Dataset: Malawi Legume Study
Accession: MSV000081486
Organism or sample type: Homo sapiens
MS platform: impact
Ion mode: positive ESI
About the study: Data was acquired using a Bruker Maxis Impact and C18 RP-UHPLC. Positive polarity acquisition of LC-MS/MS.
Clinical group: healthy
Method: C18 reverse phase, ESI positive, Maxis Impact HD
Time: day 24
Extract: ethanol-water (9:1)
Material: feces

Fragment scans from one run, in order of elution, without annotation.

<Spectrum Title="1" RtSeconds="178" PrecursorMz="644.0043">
<m_z>124.0756 151.0663 163.0897 165.0888 204.0887 216.1140 258.0207 269.1144 287.9437 327.1145 334.0630 342.1010 342.8865 343.2124 351.1412 355.0559 375.2108 382.1212 418.4804 420.1326 424.7339 425.5127 432.0464 441.5383 443.0750 465.0097 465.2242 472.6797 476.9774 492.7224 508.0858 545.0627 567.8792 602.0192 641.0178 644.0136</m_z>
<int>6 6 7 9 6 7 6 7 6 6 6 6 10 7 6 8 8 9 7 7 9 9 7 9 7 6 7 6 7 10 6 6 7 13 10 100</int>
</Spectrum>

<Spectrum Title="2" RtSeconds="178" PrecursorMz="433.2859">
<m_z>109.0837 124.0138 136.0733 142.9486 147.1085 151.0391 157.0289 162.0692 168.0950 177.1346 179.0202 200.0340 203.0538 214.0979 218.0445 221.0193 235.9731 263.0795 266.0954 269.9588 296.1655 307.9079 308.1980 309.2053 313.1988 318.0899 318.1611 319.1463 329.1460 347.2002 356.1056 382.1082 382.3199 409.3635 415.0824 416.1271</m_z>
<int>59 45 45 49 61 45 51 59 84 55 63 47 61 45 55 49 45 51 49 63 67 53 96 65 47 63 69 69 51 67 49 57 67 100 53 55</int>
</Spectrum>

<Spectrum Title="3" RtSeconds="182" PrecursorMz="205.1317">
<m_z>74.9393 84.0453 84.9574 90.0690 105.0376 107.0845 113.0893 126.0594 133.0234 136.9209 162.0961 164.0016 165.1007 166.0902 174.0446 178.1217 179.1216 183.0257 185.1508 186.0506 188.0671 189.1124 195.0469 196.1278 197.0467 205.1321</m_z>
<int>1 2 2 2 3 2 2 2 2 1 3 2 1 4 2 17 4 1 3 4 1 2 3 5 2 100</int>
</Spectrum>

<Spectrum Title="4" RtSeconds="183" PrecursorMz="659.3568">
<m_z>86.0797 116.0322 167.1332 171.0560 182.1260 226.1540 228.0971 229.1533 230.1542 271.0822 293.1296 304.9962 305.1817 313.1842 334.1434 337.0762 337.1003 337.1557 337.3705 345.1863 371.0412 388.1770 408.2354 411.0967 421.1456 451.1146 535.2219 536.8365 545.8107 572.8467 585.3140 605.0966 639.2042 643.5276 656.2809 659.3597</m_z>
<int>9 8 8 8 7 8 13 25 11 7 7 8 10 8 7 7 9 11 9 10 7 10 9 8 7 9 8 9 8 10 7 8 10 10 7 100</int>
</Spectrum>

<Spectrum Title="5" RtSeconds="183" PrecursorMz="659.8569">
<m_z>162.0600 174.9626 190.0855 211.1477 226.1525 229.1568 230.1608 289.9731 305.1411 321.0056 322.0564 324.3654 333.1397 337.1131 338.1214 363.1397 376.2195 423.0981 427.0871 446.2447 466.0913 471.8714 485.3020 489.7015 499.4364 521.0496 534.2001 548.3055 555.1649 558.1436 577.6227 581.7543 593.7313 607.7567 616.2327 659.8653</m_z>
<int>20 10 10 10 11 32 18 11 13 10 9 9 13 12 14 9 10 12 14 11 10 10 10 14 11 9 10 11 10 10 11 11 13 12 9 100</int>
</Spectrum>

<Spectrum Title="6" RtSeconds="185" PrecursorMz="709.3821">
<m_z>132.0664 137.0591 172.1032 192.0757 193.0632 203.0688 205.0864 211.1064 229.1496 235.0690 250.1426 253.0874 267.0984 267.1723 285.1106 286.1154 290.1386 299.1462 325.0021 326.1378 327.1236 371.1012 398.2040 399.1996 404.9729 415.2191 426.2083 434.0954 443.2230 528.6290 532.6379 600.0352 692.3731 697.8342 707.3688 709.3802</m_z>
<int>1 3 1 2 2 3 2 1 1 2 6 3 2 13 6 3 3 2 1 1 2 1 4 2 1 6 2 2 3 2 2 1 2 2 3 100</int>
</Spectrum>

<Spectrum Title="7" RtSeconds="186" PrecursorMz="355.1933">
<m_z>89.1079 91.0538 126.0581 137.0609 138.0639 151.0720 192.0735 202.0885 215.1866 219.0661 220.9399 229.0758 237.1221 239.1010 246.0861 250.1448 251.1559 252.1017 266.1667 267.1714 272.1362 281.0086 285.1120 288.1163 290.1375 329.1342 329.7076 332.2175 336.9259 339.0680 343.0836 346.1885 353.0970 353.1539 353.1979 355.1888</m_z>
<int>6 5 4 100 8 5 4 5 6 8 7 5 5 5 5 17 5 4 21 10 5 4 5 6 7 9 5 5 5 6 5 8 11 10 8 31</int>
</Spectrum>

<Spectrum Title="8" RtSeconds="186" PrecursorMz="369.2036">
<m_z>84.0802 105.0301 114.9496 120.0834 139.0381 140.0416 153.0489 154.0586 166.0880 167.0930 181.0486 182.0480 184.1338 208.0972 209.0765 209.0987 210.1090 212.9328 224.1291 226.1088 227.0899 241.1008 244.0932 244.1198 255.0467 256.0684 269.0956 323.1407 338.6798 347.1612 348.3929 348.7328 357.2343 367.1124 367.1653 367.2173</m_z>
<int>12 9 10 13 9 11 15 10 31 17 57 11 11 59 9 22 17 10 9 100 25 25 13 60 13 11 10 10 11 15 11 10 9 9 13 10</int>
</Spectrum>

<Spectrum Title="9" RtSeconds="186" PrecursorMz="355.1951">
<m_z>84.0459 107.0485 137.0594 138.0601 153.0981 164.0735 169.1391 177.0571 219.0656 221.0484 225.0949 228.1243 229.1167 250.1427 253.0911 265.1502 266.1620 267.1697 268.1830 284.0688 290.1369 291.1141 293.0796 295.1048 307.0707 307.1687 309.0979 319.9360 327.1255 330.9037 332.1246 342.1479 352.9777 353.0774 353.1018 355.1918</m_z>
<int>7 7 100 13 7 8 9 7 18 7 10 7 7 21 7 7 34 28 10 7 12 7 7 10 7 11 7 9 7 7 7 9 7 12 20 26</int>
</Spectrum>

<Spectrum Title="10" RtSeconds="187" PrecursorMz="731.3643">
<m_z>174.0597 193.0459 194.0923 212.1082 228.0784 251.9378 255.9450 272.0528 289.1566 302.1602 307.1777 327.1315 352.8387 359.2002 363.0969 372.1991 401.1296 417.2125 430.1060 432.1695 465.2022 480.2283 483.0491 484.1028 501.1713 502.9678 515.5529 566.0009 579.2829 596.0805 599.3817 620.5902 661.5228 710.2365 728.4827 731.3666</m_z>
<int>3 3 3 3 3 3 3 3 5 3 3 3 3 4 3 5 4 4 3 3 13 5 3 3 3 3 3 3 3 3 3 4 3 3 3 100</int>
</Spectrum>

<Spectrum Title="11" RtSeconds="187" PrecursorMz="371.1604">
<m_z>82.0205 87.0437 126.0856 136.0747 137.0590 138.0521 141.0014 153.0547 165.0906 166.0856 167.0891 180.1056 181.0485 181.0719 208.0678 208.0968 212.0273 226.1066 226.9427 227.1075 245.0750 247.9329 249.9607 257.9857 276.9533 292.1145 292.9499 296.9384 297.0768 303.1646 336.3326 343.0828 353.1382 357.9897 369.2070 371.1639</m_z>
<int>4 4 4 6 4 6 5 5 4 14 4 7 6 5 4 20 4 13 4 11 4 5 4 3 4 4 4 3 6 6 4 6 6 4 7 100</int>
</Spectrum>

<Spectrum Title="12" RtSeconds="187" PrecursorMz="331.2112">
<m_z>95.0656 105.0337 131.0475 149.0625 149.1017 150.0573 167.0175 169.0620 175.0709 177.0822 178.0759 185.1078 189.0637 199.1035 213.0434 215.0348 217.9909 225.0921 226.1082 237.0783 241.9728 245.0928 249.0853 258.0642 267.1041 268.0975 281.0685 285.0872 286.1315 295.0961 312.7154 315.1617 320.1248 322.0479 329.1948 331.2085</m_z>
<int>4 13 4 93 5 11 5 4 4 4 4 5 4 5 6 4 4 9 6 5 5 5 6 5 17 5 6 5 6 35 7 5 4 6 13 100</int>
</Spectrum>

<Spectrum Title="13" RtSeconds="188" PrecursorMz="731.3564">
<m_z>107.9646 148.0713 226.1057 258.9449 261.1564 266.1494 274.1068 283.0165 284.1683 288.1519 289.1182 302.1558 337.0953 348.2482 365.1343 383.1423 400.2191 431.0718 437.1130 445.0726 446.9962 466.1933 474.2570 501.1693 535.0868 550.4062 610.4920 612.2455 622.0394 652.7383 669.1071 677.2836 729.0120 729.1520 729.3569 731.3611</m_z>
<int>7 7 6 7 7 6 6 8 6 9 6 6 7 9 9 6 8 9 9 10 7 7 9 9 7 6 6 6 7 6 7 6 7 6 21 100</int>
</Spectrum>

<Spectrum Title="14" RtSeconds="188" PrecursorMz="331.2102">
<m_z>110.0695 111.0783 124.0782 149.0596 150.0624 178.0732 182.1721 203.0882 205.1030 210.1173 225.0860 249.0943 252.0212 267.1068 269.1937 295.0976 296.0992 307.0879 315.2104 329.1951 331.2088</m_z>
<int>2 3 2 73 2 2 2 2 4 2 4 5 2 7 3 20 3 3 2 7 100</int>
</Spectrum>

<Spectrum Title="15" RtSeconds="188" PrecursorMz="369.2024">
<m_z>83.0496 110.0613 112.0286 126.0905 149.9610 166.0835 180.1024 187.1045 207.0055 208.0960 209.1139 215.1354 218.9639 226.0817 226.1087 227.1031 249.0545 250.1399 259.2053 263.1019 298.7953 307.1162 324.3952 335.1690 339.0032 343.0910 346.1919 350.1458 351.1851 353.1587 357.9490 358.9901 360.2630 367.6631 367.6837 369.2020</m_z>
<int>7 6 8 14 10 38 9 10 7 58 7 6 8 8 100 9 7 6 7 7 7 6 7 7 12 19 9 8 12 8 8 7 10 7 9 16</int>
</Spectrum>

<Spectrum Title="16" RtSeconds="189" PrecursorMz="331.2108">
<m_z>81.0709 105.0340 122.0001 149.0596 149.1029 150.0373 150.0642 151.0938 169.0221 172.1147 197.0942 201.1258 203.0842 204.0646 205.1932 206.9058 219.0863 221.1541 225.0926 233.9310 238.3024 248.0450 249.1199 261.7607 263.0598 268.0171 268.0783 271.1349 285.1026 289.1200 294.3548 295.1068 296.1003 319.0275 329.1991 331.2115</m_z>
<int>2 2 4 35 3 2 4 3 3 3 4 2 2 2 2 2 3 2 3 2 3 2 3 3 2 2 2 3 3 3 4 7 5 2 11 100</int>
</Spectrum>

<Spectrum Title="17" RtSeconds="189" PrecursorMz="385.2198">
<m_z>121.0671 130.0644 171.1131 183.0950 191.1267 197.1096 199.1205 200.1194 201.1285 209.1319 224.0737 225.0261 237.1130 237.1497 243.1160 244.1167 259.1316 260.0896 260.1412 261.1419 264.1499 268.9782 270.0385 288.1297 290.9819 292.7150 293.1824 296.2251 301.1536 321.8938 341.0526 354.1650 365.6844 369.1992 383.1994 385.2229</m_z>
<int>11 5 6 4 5 5 5 5 7 6 5 5 5 6 29 6 8 5 58 31 5 5 5 5 5 6 5 5 5 5 5 6 5 5 8 100</int>
</Spectrum>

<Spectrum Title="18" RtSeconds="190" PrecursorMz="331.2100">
<m_z>89.0586 95.0891 101.0619 106.0377 106.0636 115.9796 119.0852 124.0750 132.0664 142.1232 147.0489 149.0587 149.0922 150.0638 151.0842 172.1311 215.0220 218.9958 226.1271 226.9669 229.0350 245.9081 250.0701 257.0402 267.1061 276.1985 278.0883 289.0835 295.0976 296.0952 297.1397 313.1549 323.1837 329.0694 329.1995 331.2102</m_z>
<int>2 2 2 2 3 2 2 2 2 2 2 58 2 4 3 2 2 2 2 2 2 3 2 3 3 2 2 3 7 4 2 3 2 3 5 100</int>
</Spectrum>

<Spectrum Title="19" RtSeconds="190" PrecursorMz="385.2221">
<m_z>111.1146 143.0835 144.0028 146.1025 148.0765 172.0446 173.0935 185.0938 186.1003 201.0073 204.9723 217.0939 231.0785 234.0106 243.1116 244.1148 259.1098 260.1406 261.1359 269.2222 279.1443 286.1720 298.0060 299.1801 302.0977 310.1142 311.0866 334.0893 338.0881 345.8698 349.2183 367.2178 368.1102 381.1423 383.2326 385.2246</m_z>
<int>4 4 4 5 4 5 5 5 7 5 4 6 5 6 30 9 8 67 11 5 4 4 5 4 4 5 5 4 5 7 5 7 7 6 5 100</int>
</Spectrum>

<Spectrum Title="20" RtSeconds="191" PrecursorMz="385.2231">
<m_z>90.8692 142.0636 146.0549 156.0786 158.0741 169.0766 170.0893 173.1084 177.1127 183.0881 184.0988 185.0937 186.1016 188.1490 189.0279 191.1222 200.1254 214.1376 225.1044 231.0501 243.1145 259.1346 260.1005 260.1390 261.1404 277.0967 290.1494 297.2191 304.0732 310.0815 336.0682 340.2259 352.2208 365.7798 371.1810 385.2231</m_z>
<int>5 4 3 3 3 5 3 5 3 5 4 3 8 5 4 4 3 3 4 4 35 4 4 62 12 3 3 3 3 5 4 4 3 4 3 100</int>
</Spectrum>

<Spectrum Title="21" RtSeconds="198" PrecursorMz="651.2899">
<m_z>149.0578 150.0528 159.0754 167.0670 179.0610 187.1048 203.1374 207.0302 216.0669 231.0667 250.1466 260.0045 267.1664 268.1681 313.1932 337.1056 338.1080 339.0961 373.2201 385.1309 426.9922 439.3484 440.2599 452.1915 468.2276 486.2206 497.1225 507.0236 547.1608 558.7040 569.8212 599.1580 647.3511 648.2334 649.3529 651.2938</m_z>
<int>4 5 5 17 5 5 6 5 4 18 19 5 37 6 4 100 21 7 4 7 5 5 5 5 6 5 7 5 6 4 5 4 6 4 7 35</int>
</Spectrum>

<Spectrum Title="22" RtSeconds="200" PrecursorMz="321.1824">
<m_z>83.0871 120.0832 126.0907 133.0240 136.0730 137.0824 138.0846 148.0736 150.0928 168.1044 169.1086 173.0820 177.1153 178.0468 178.0842 194.0767 196.0972 212.0849 238.8554 246.0480 247.0950 253.1558 273.1631 275.1727 276.1535 281.0716 293.1870 296.8760 298.9126 303.1734 304.1599 304.1815 305.1701 310.6769 319.1259 321.1838</m_z>
<int>25 9 70 9 14 19 9 11 35 100 12 9 10 10 43 14 53 9 18 13 10 12 21 24 13 10 38 11 11 54 13 19 10 10 20 55</int>
</Spectrum>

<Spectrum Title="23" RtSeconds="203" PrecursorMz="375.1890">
<m_z>120.0454 148.0717 149.0562 160.0958 166.1292 171.1140 189.0962 197.0315 202.9883 203.0753 204.0621 205.0274 205.1190 210.1191 211.0779 211.1220 256.0556 258.0602 266.0099 267.1931 281.9738 283.1521 286.0822 289.1177 296.0533 304.0924 306.2616 319.9795 327.1108 331.1312 341.2476 346.9693 356.2596 364.6508 373.1795 375.1920</m_z>
<int>7 7 8 7 8 10 7 6 9 19 17 7 8 8 6 6 17 10 12 8 6 8 10 9 9 7 7 8 15 8 6 6 8 8 38 100</int>
</Spectrum>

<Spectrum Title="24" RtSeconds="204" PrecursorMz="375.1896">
<m_z>112.0861 126.0860 134.0519 148.0524 148.0756 149.0591 150.1003 153.0538 155.0027 163.1219 167.1194 181.1231 187.1472 201.1261 204.0603 213.1581 215.0648 215.8287 219.1863 242.0898 249.0142 292.1131 313.0842 313.7090 325.1449 328.1443 331.1477 339.1382 351.7073 355.0764 355.2578 356.2794 373.1321 373.1790 373.2469 375.1907</m_z>
<int>5 4 4 5 9 9 5 5 4 4 4 6 12 7 12 4 4 5 6 5 4 5 5 4 4 4 4 7 5 4 9 10 5 7 5 100</int>
</Spectrum>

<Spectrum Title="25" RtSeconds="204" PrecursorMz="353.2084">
<m_z>83.0833 87.1010 121.0681 126.0924 136.0759 164.0713 165.0726 167.0699 182.0811 183.0841 217.1187 241.9701 256.0603 264.1481 281.0873 303.1691 343.1643 344.7004 349.0032</m_z>
<int>3 4 4 4 13 52 3 5 100 11 3 3 4 3 3 3 3 3 4</int>
</Spectrum>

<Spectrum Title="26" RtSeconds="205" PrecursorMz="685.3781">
<m_z>120.0803 168.1006 177.0511 186.1128 207.1152 220.0734 220.1198 254.9902 267.0641 271.1418 301.2445 302.1467 309.3855 317.2291 329.1473 343.1588 344.7881 357.9037 412.0900 443.3379 443.7012 468.2472 469.2469 519.1263 532.0903 571.6828 590.0378 592.1327 592.1647 593.3325 594.3394 595.3513 616.1342 631.0455 638.9378 681.9081</m_z>
<int>11 13 13 14 11 12 12 11 17 22 13 14 14 11 11 34 13 11 13 13 11 100 29 12 19 16 12 11 11 90 57 13 12 12 12 11</int>
</Spectrum>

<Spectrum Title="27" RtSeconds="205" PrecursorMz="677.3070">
<m_z>80.9529 101.1046 165.0882 193.1117 201.0460 269.1255 276.9016 284.0518 286.1743 288.1259 295.0902 313.1467 322.1902 337.1044 360.1651 365.1375 371.0954 380.7847 382.9706 441.1674 461.2256 468.2364 474.9872 493.2396 494.2000 500.0527 521.6951 556.9587 628.2237 631.2216 633.0521 638.1005 645.8539 663.2514 675.1235 677.3058</m_z>
<int>5 4 4 5 4 4 5 4 4 4 4 3 3 6 6 4 6 4 4 5 4 4 6 5 4 4 4 4 4 5 4 4 4 4 6 100</int>
</Spectrum>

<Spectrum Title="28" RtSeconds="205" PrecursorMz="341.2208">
<m_z>83.0876 105.0233 124.0689 126.0899 131.1205 133.0668 137.0601 160.0762 163.0522 163.0739 168.0746 168.1016 169.0768 177.0187 180.1035 204.1176 210.1182 212.1124 230.9861 231.1016 239.1553 259.0486 267.1548 278.9237 282.3391 295.1372 296.0239 297.1795 305.1717 316.6812 319.7071 324.2581 333.0253 339.1118 339.2105 341.2239</m_z>
<int>17 10 9 22 7 6 6 8 9 29 9 10 11 8 8 9 7 6 7 9 8 9 13 7 8 7 9 9 8 9 7 6 8 14 22 100</int>
</Spectrum>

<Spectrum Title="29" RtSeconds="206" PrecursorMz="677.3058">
<m_z>121.1021 124.0851 129.1040 147.0753 167.0537 210.1112 216.0952 217.0726 229.1533 244.0942 273.1599 286.1532 292.0733 313.1373 316.1664 321.1440 327.2782 337.1084 365.1327 366.1457 394.0015 451.0645 453.5111 478.1790 479.2254 479.2647 480.2263 493.2307 496.2261 562.8619 566.5599 588.6361 621.5347 646.2819 675.2286 677.3037</m_z>
<int>3 3 2 2 3 2 3 3 2 4 2 3 2 2 2 2 4 6 12 2 3 3 3 4 3 3 4 5 3 2 3 3 3 2 2 100</int>
</Spectrum>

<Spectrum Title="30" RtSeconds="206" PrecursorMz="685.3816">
<m_z>139.0408 151.0295 225.1380 228.1261 231.1222 257.1370 271.1423 286.1194 289.1537 301.1530 303.1227 329.1391 335.2156 339.0100 343.1650 344.1742 364.2090 386.1743 408.8080 416.9472 449.1668 468.2034 468.2511 469.2660 470.2467 489.1506 524.0864 571.1348 579.0671 593.3284 594.3322 598.3358 622.0293 671.8496 682.4307 685.3846</m_z>
<int>9 9 12 10 9 15 10 9 12 22 9 18 9 13 14 82 13 12 11 11 12 18 100 32 12 14 14 9 12 74 43 14 10 12 10 37</int>
</Spectrum>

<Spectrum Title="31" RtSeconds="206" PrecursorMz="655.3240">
<m_z>165.0826 167.0702 175.1139 179.0742 193.0844 215.1396 218.1284 221.1044 246.1852 250.1392 267.1714 286.9745 323.0147 330.1413 337.0669 337.1043 338.1049 343.1027 345.9608 346.3771 355.1477 370.0237 371.7063 378.1766 413.1062 445.2202 459.2419 470.9926 570.3198 579.5646 618.5912 637.3243 638.3123 652.8290 652.9435 655.3195</m_z>
<int>9 24 10 12 21 21 9 10 15 12 57 9 9 10 10 92 64 11 10 10 10 10 11 9 9 9 11 9 12 9 9 16 16 12 11 100</int>
</Spectrum>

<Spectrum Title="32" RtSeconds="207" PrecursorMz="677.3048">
<m_z>199.9074 206.0994 229.1554 255.0978 283.1109 305.0802 337.0977 350.2275 360.9600 363.1830 365.1353 434.0460 471.0392 476.1760 482.0182 486.2283 493.2392 494.2334 495.2140 513.0249 514.2972 530.4360 541.5369 544.1207 544.7311 548.4671 548.5896 553.4374 559.0381 563.1954 602.7576 612.2806 615.1425 631.2656 671.1212 677.3029</m_z>
<int>5 4 3 4 6 4 10 4 4 8 14 4 4 4 4 4 6 8 4 4 5 4 4 4 4 5 5 4 4 4 4 5 4 4 5 100</int>
</Spectrum>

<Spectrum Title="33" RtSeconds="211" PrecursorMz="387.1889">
<m_z>127.0121 129.1074 134.0597 144.0022 145.0480 159.0649 203.1497 205.0786 209.0603 214.0636 232.0604 233.0636 251.0732 257.0139 261.0999 269.1532 276.1235 285.1696 289.1668 306.1332 313.1004 326.1219 326.2259 335.0411 339.2159 341.1476 341.2235 355.2653 356.1482 363.1337 365.3837 370.2109 385.1110 385.1811 385.2257 387.1911</m_z>
<int>3 6 4 4 4 6 4 4 4 3 4 4 5 3 5 4 3 4 4 4 4 4 3 6 5 7 3 3 4 4 6 4 3 38 5 100</int>
</Spectrum>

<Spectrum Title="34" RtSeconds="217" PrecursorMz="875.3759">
<m_z>132.0542 164.9244 167.0767 183.1078 219.0338 219.1393 247.0748 250.1505 281.0963 315.1764 333.0741 343.8469 395.3820 402.0042 404.1569 411.1978 435.1641 490.8400 494.2919 500.2148 521.1722 565.3624 568.1970 582.2344 586.7671 589.2886 610.5733 632.8986 666.5460 675.1022 699.2695 703.6969 726.7613 840.8444 853.9847 875.3842</m_z>
<int>6 6 7 8 7 6 6 8 6 10 6 8 7 6 7 6 6 7 7 6 7 6 6 6 12 6 8 6 6 6 7 6 7 6 7 100</int>
</Spectrum>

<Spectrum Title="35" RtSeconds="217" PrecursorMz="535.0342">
<m_z>97.9606 112.0185 142.0696 183.9503 188.0757 189.0812 200.9565 201.9616 205.0652 213.1290 233.0064 263.9781 278.9934 293.9508 300.9892 301.9343 302.9865 303.9925 314.9810 319.9849 347.9771 348.9217 348.9771 349.9258 349.9880 350.9612 366.9836 395.0080 404.9120 415.1697 429.0504 488.0926 489.0245 517.3295 533.0383 535.0368</m_z>
<int>5 5 14 15 21 6 5 11 5 5 12 7 6 10 10 6 81 12 5 9 13 6 33 6 13 6 11 6 5 8 5 5 5 8 9 100</int>
</Spectrum>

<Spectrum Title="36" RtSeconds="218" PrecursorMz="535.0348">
<m_z>85.0300 164.9581 183.9514 186.1371 188.0727 189.0789 201.9644 245.0173 247.0073 270.9854 273.1178 278.9959 279.9949 293.9600 294.9580 300.9954 301.9856 302.9884 303.9944 311.9576 319.9926 347.9623 348.9736 349.1287 349.9798 350.9741 398.2508 400.2579 412.1829 424.2263 497.2726 532.2546 532.5800 533.0488 533.2723 535.0323</m_z>
<int>6 8 10 7 37 6 22 7 6 7 6 7 7 8 6 7 6 100 12 16 7 9 41 8 7 12 6 7 7 8 6 12 6 11 6 84</int>
</Spectrum>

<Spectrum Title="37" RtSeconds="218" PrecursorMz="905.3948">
<m_z>197.0262 240.1094 263.1418 289.1474 325.1035 337.1241 349.0762 419.3238 465.2009 474.4522 489.1934 546.8576 583.2360 591.2712 597.2264 598.2275 611.2325 645.2845 681.2993 682.2870 683.2749 697.3062 720.3181 738.3444 753.7067 767.3149 768.3224 771.6812 832.8330 884.4209 889.3695 891.4102 892.3661 903.3751 903.4309 905.3930</m_z>
<int>1 2 2 2 3 1 2 1 2 1 4 1 1 1 3 2 4 4 1 2 1 2 1 1 1 2 1 2 2 2 1 2 2 2 2 100</int>
</Spectrum>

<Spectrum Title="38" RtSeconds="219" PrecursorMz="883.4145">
<m_z>137.0611 179.0723 201.0572 237.0945 250.1456 256.0624 257.0638 263.0720 267.1728 291.0655 292.0637 295.0912 297.1102 298.1039 299.1152 308.0653 313.1050 315.1342 323.0916 324.0981 325.0979 347.1621 352.1168 356.1888 394.1527 422.1624 423.1628 439.1117 439.1874 440.1980 589.2596 590.2676 617.2485 618.2476 619.2634 883.4088</m_z>
<int>5 4 15 4 11 6 5 8 4 10 3 3 7 11 3 3 3 8 100 19 6 6 3 3 5 21 5 4 63 8 15 6 52 17 8 47</int>
</Spectrum>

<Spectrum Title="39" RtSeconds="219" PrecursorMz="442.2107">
<m_z>89.1092 90.9762 122.0359 137.0591 138.0621 151.0762 179.0704 201.0548 202.0522 209.1612 220.0514 229.0589 236.0758 245.1819 250.1410 251.1510 265.0798 267.1705 268.1761 269.1407 279.1026 282.1709 287.1167 291.0673 298.1121 315.1372 317.1508 323.0925 324.1070 328.1159 338.2154 405.1310 422.1554 439.1833 440.1329 440.1962</m_z>
<int>6 6 8 79 7 7 13 25 7 7 14 8 7 7 31 21 7 100 32 6 9 6 6 20 11 21 7 39 11 6 6 7 16 12 7 10</int>
</Spectrum>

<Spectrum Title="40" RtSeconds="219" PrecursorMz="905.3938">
<m_z>149.0618 179.0682 231.0860 244.0923 245.0978 373.1513 409.8932 423.1442 424.0055 438.1861 479.1970 487.1876 489.2012 519.2354 585.0906 593.2394 597.2194 598.2209 606.3569 611.2303 617.2331 630.0399 640.2332 668.2689 669.7290 701.3164 738.3181 767.3268 768.4365 877.3739 890.3677 902.3848 902.4045 903.3077 903.3708 905.3949</m_z>
<int>1 2 1 1 1 1 1 1 1 1 1 1 2 1 1 1 3 1 1 3 1 1 1 1 1 1 1 1 1 1 1 1 1 1 4 100</int>
</Spectrum>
